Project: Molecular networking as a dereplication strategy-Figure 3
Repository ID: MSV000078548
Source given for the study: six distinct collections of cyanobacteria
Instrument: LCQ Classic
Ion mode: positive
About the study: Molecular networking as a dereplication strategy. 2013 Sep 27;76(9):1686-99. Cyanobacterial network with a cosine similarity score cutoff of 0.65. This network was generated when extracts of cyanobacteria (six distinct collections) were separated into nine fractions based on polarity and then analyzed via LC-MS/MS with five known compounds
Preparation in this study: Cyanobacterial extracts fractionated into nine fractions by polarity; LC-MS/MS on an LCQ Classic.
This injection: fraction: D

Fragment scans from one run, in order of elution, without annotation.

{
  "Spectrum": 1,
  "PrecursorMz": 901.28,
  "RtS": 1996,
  "x": [623.14,591.06,869.17,531.22],
  "h": [100,84,44,4]
}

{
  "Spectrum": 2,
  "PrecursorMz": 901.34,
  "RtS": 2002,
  "x": [623.11,591.07,869.17,622.13,531.25,868.50],
  "h": [100,88,46,4,3,3]
}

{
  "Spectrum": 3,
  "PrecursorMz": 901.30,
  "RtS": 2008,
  "x": [623.07,591.06,869.12,622.01,531.11],
  "h": [100,85,43,5,4]
}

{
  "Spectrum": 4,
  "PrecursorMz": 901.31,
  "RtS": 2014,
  "x": [623.13,591.05,869.13,622.36,531.18],
  "h": [100,85,43,5,4]
}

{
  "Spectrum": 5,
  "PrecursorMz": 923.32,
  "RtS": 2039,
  "x": [645.08,923.22,646.15,613.05],
  "h": [100,60,12,8]
}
